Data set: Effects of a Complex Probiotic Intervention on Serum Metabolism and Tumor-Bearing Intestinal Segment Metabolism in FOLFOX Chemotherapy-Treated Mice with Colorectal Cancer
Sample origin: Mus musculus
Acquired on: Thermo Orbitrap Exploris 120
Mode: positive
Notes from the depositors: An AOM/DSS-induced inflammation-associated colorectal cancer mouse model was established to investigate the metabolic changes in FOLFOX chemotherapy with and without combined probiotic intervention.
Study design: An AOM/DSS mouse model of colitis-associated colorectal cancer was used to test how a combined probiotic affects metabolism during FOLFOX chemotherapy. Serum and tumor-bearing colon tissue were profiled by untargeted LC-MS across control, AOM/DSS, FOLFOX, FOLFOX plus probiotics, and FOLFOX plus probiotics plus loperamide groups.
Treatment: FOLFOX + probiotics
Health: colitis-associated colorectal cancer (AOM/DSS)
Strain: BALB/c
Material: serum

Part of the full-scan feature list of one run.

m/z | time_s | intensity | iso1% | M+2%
204.123 | 181 | 4.6e7 | 10 | 1
193.998 | 181 | 4.4e6 | 6 | 13
279.110 | 181 | 3.7e6 | 15 | -
242.079 | 182 | 6.5e7 | 10 | 7
445.195 | 182 | 1.1e7 | - | -
438.033 | 182 | 1.0e7 | 13 | 21
183.005 | 182 | 9.8e6 | 7 | 7
633.987 | 182 | 4.0e6 | 23 | 33
136.940 | 182 | 7.4e7 | 2 | 14
176.875 | 182 | 5.3e7 | 1 | 23
234.917 | 182 | 4.3e7 | 4 | 22
332.894 | 182 | 4.3e7 | 7 | 29
340.056 | 182 | 2.2e7 | 12 | 14
528.848 | 182 | 1.4e7 | 11 | 43
430.871 | 182 | 8.8e6 | 8 | 37
626.826 | 182 | 8.8e6 | 13 | 39
536.010 | 182 | 8.2e6 | 16 | 32
470.807 | 182 | 6.5e6 | 8 | 39
290.884 | 182 | 5.5e6 | 4 | 30
372.829 | 182 | 5.4e6 | 6 | 39
666.761 | 182 | 4.8e6 | 17 | 45
568.784 | 182 | 3.8e6 | 10 | 41
191.982 | 183 | 5.5e6 | 6 | 16
94.930 | 184 | 1.6e7 | - | -
116.071 | 184 | 6.2e6 | 6 | -
174.124 | 186 | 4.3e6 | 8 | -
198.087 | 189 | 2.1e7 | 9 | -
248.149 | 190 | 4.8e7 | 12 | 1
133.061 | 190 | 9.1e6 | - | -
115.050 | 190 | 8.8e6 | - | -
204.134 | 192 | 9.6e6 | 9 | 1
218.139 | 192 | 5.6e6 | 10 | -
104.071 | 192 | 5.4e6 | 4 | -
76.076 | 193 | 3.1e7 | 3 | -
151.144 | 193 | 1.0e7 | 6 | -
169.257 | 194 | 2.4e7 | 6 | -
160.200 | 194 | 2.3e7 | 6 | -
84.126 | 194 | 7.6e6 | 2 | 26
168.251 | 194 | 6.0e6 | - | -
104.992 | 197 | 4.4e7 | - | -
128.953 | 197 | 6.6e7 | - | -
480.927 | 197 | 1.8e7 | - | -
398.924 | 197 | 1.4e7 | - | -
332.952 | 197 | 1.2e7 | - | -
250.949 | 197 | 1.2e7 | - | -
316.921 | 197 | 9.9e6 | - | -
750.897 | 197 | 6.4e6 | - | -
668.894 | 197 | 6.2e6 | - | -
521.928 | 197 | 5.2e6 | - | -
520.919 | 197 | 4.7e6 | - | -
602.923 | 197 | 3.8e6 | - | -
438.916 | 197 | 3.5e6 | - | -
104.992 | 199 | 2.5e8 | - | -
825.979 | 199 | 1.5e7 | - | -
539.972 | 199 | 1.1e7 | 22 | -
826.481 | 199 | 6.5e6 | - | -
472.997 | 199 | 6.4e6 | - | -
93.669 | 199 | 5.0e6 | - | -
1001.966 | 199 | 4.6e6 | - | -
731.996 | 199 | 3.4e7 | 14 | -
884.021 | 199 | 2.1e7 | 22 | -
896.001 | 199 | 2.0e7 | 18 | -
568.491 | 199 | 1.7e7 | - | -
1030.987 | 199 | 1.4e7 | 28 | -
966.025 | 199 | 1.3e7 | 27 | -
609.493 | 199 | 1.3e7 | 7 | -
1019.007 | 199 | 1.2e7 | 26 | -
691.496 | 199 | 1.2e7 | 8 | -
773.499 | 199 | 1.1e7 | 11 | -
896.503 | 199 | 9.9e6 | - | -
855.502 | 199 | 9.9e6 | 11 | -
925.524 | 199 | 9.4e6 | 11 | -
1048.028 | 199 | 8.7e6 | 35 | -
937.505 | 199 | 8.1e6 | 17 | -
1101.011 | 199 | 8.1e6 | 25 | -
679.515 | 199 | 7.9e6 | - | -
978.506 | 199 | 7.4e6 | 12 | -
1071.989 | 199 | 6.4e6 | 27 | -
1048.530 | 199 | 5.5e6 | - | -
485.987 | 199 | 4.6e6 | 30 | -
1031.489 | 199 | 4.4e6 | 92 | -
638.514 | 199 | 4.0e6 | - | -
1153.992 | 199 | 3.9e6 | 34 | -
268.998 | 200 | 6.7e8 | 7 | 1
433.004 | 200 | 4.0e8 | 12 | 3
515.007 | 200 | 3.7e8 | 14 | 3
597.011 | 200 | 2.9e8 | 17 | 4
186.995 | 200 | 2.5e8 | 5 | 1
679.013 | 200 | 2.4e8 | 18 | 4
761.016 | 200 | 2.0e8 | 19 | 5
351.001 | 200 | 1.9e8 | 9 | 2
843.019 | 200 | 1.5e8 | 23 | 5
925.022 | 200 | 9.3e7 | 25 | 7
784.978 | 200 | 7.7e7 | 17 | 3
1007.026 | 200 | 6.3e7 | 26 | 7
567.990 | 200 | 5.6e7 | 10 | -
866.981 | 200 | 5.6e7 | 22 | 5
526.988 | 200 | 4.8e7 | 9 | -
608.991 | 200 | 4.2e7 | 11 | -
649.993 | 200 | 4.1e7 | 9 | -
690.994 | 200 | 3.8e7 | 13 | -
948.984 | 200 | 3.7e7 | 26 | -
1089.029 | 200 | 3.0e7 | 33 | 9
772.997 | 200 | 2.8e7 | 18 | -
802.018 | 200 | 2.6e7 | 18 | -
813.999 | 200 | 2.6e7 | 19 | -
720.015 | 200 | 2.5e7 | 16 | -
855.000 | 200 | 2.0e7 | 21 | -
937.003 | 200 | 1.5e7 | 22 | -
978.005 | 200 | 1.5e7 | 23 | -
1171.032 | 200 | 1.4e7 | 33 | 7
527.490 | 200 | 1.4e7 | 32 | -
732.497 | 200 | 1.3e7 | - | -
650.495 | 200 | 1.3e7 | 9 | -
638.012 | 200 | 1.3e7 | 10 | -
907.982 | 200 | 1.2e7 | 23 | -
75.446 | 200 | 1.2e7 | - | -
802.520 | 200 | 1.2e7 | 11 | -
814.500 | 200 | 1.1e7 | 16 | -
1060.008 | 200 | 1.0e7 | 27 | -
843.521 | 200 | 1.0e7 | - | -
884.522 | 200 | 9.9e6 | 13 | -
720.517 | 200 | 9.7e6 | 8 | -
84.558 | 200 | 9.5e6 | - | -
761.518 | 200 | 9.4e6 | - | -
989.986 | 200 | 8.9e6 | 23 | -
1112.990 | 200 | 8.5e6 | 21 | -
966.527 | 200 | 7.5e6 | - | -
785.479 | 200 | 6.8e6 | - | -
867.482 | 200 | 6.8e6 | - | -
1007.529 | 200 | 5.7e6 | - | -
1060.510 | 200 | 5.6e6 | 16 | -
1019.509 | 200 | 5.6e6 | 22 | -
1142.013 | 200 | 5.5e6 | 32 | -
1130.032 | 200 | 5.0e6 | 38 | -
1101.512 | 200 | 5.0e6 | - | -
949.485 | 200 | 4.8e6 | - | -
1194.993 | 200 | 4.6e6 | - | -
1183.013 | 200 | 4.6e6 | 82 | -
1089.530 | 200 | 4.4e6 | - | -
102.781 | 200 | 3.9e6 | - | -
1142.514 | 200 | 3.7e6 | - | -
620.972 | 201 | 8.9e7 | 13 | 3
702.975 | 201 | 8.4e7 | 17 | 3
743.976 | 201 | 1.9e7 | 14 | -
744.478 | 201 | 7.3e6 | 12 | -
703.476 | 201 | 6.2e6 | - | -
105.995 | 201 | 5.5e6 | - | -
908.484 | 201 | 5.3e6 | 24 | -
990.487 | 201 | 4.9e6 | - | -
78.109 | 201 | 4.0e6 | - | -
1083.969 | 201 | 3.8e6 | - | -
1113.491 | 201 | 3.6e6 | - | -
538.969 | 201 | 9.6e7 | - | -
456.966 | 201 | 6.8e7 | 10 | 3
579.970 | 201 | 2.0e7 | 11 | -
661.973 | 201 | 1.7e7 | 15 | -
497.967 | 201 | 1.4e7 | 12 | -
837.960 | 201 | 9.5e6 | 16 | -
919.963 | 201 | 8.2e6 | 18 | -
878.961 | 201 | 8.0e6 | 23 | -
960.964 | 201 | 6.7e6 | - | -
662.475 | 201 | 6.1e6 | 42 | -
621.473 | 201 | 5.2e6 | - | -
1042.967 | 201 | 4.8e6 | - | -
838.461 | 201 | 4.5e6 | - | -
879.462 | 201 | 3.9e6 | - | -
1136.952 | 201 | 3.9e6 | 25 | -
498.469 | 201 | 3.9e6 | 43 | -
920.464 | 201 | 3.8e6 | - | -
292.959 | 202 | 7.6e7 | 6 | 1
374.962 | 202 | 5.4e7 | 8 | -
808.939 | 202 | 2.3e7 | 17 | -
890.942 | 202 | 1.5e7 | 18 | -
673.954 | 202 | 1.3e7 | 10 | -
714.955 | 202 | 1.2e7 | 11 | -
550.949 | 202 | 1.1e7 | - | -
632.953 | 202 | 1.1e7 | 11 | -
755.957 | 202 | 1.1e7 | 15 | -
796.958 | 202 | 1.1e7 | 12 | -
591.951 | 202 | 9.4e6 | 11 | -
972.945 | 202 | 8.9e6 | 20 | -
767.937 | 202 | 7.6e6 | - | -
580.472 | 202 | 6.5e6 | 35 | -
849.940 | 202 | 6.1e6 | - | -
539.470 | 202 | 6.0e6 | - | -
931.944 | 202 | 5.2e6 | 19 | -
1054.949 | 202 | 5.1e6 | 22 | -
468.946 | 202 | 4.3e6 | - | -
756.459 | 202 | 4.2e6 | - | -
390.994 | 202 | 4.1e6 | - | -
1013.946 | 202 | 4.0e6 | 25 | -
674.456 | 202 | 4.0e6 | - | -
797.460 | 202 | 3.7e6 | - | -
715.457 | 202 | 3.6e6 | - | -
786.953 | 202 | 3.5e6 | 29 | -
961.466 | 202 | 3.5e6 | - | -
950.965 | 202 | 3.5e6 | - | -
226.988 | 203 | 4.1e7 | 4 | 1
644.933 | 203 | 2.3e7 | 13 | -
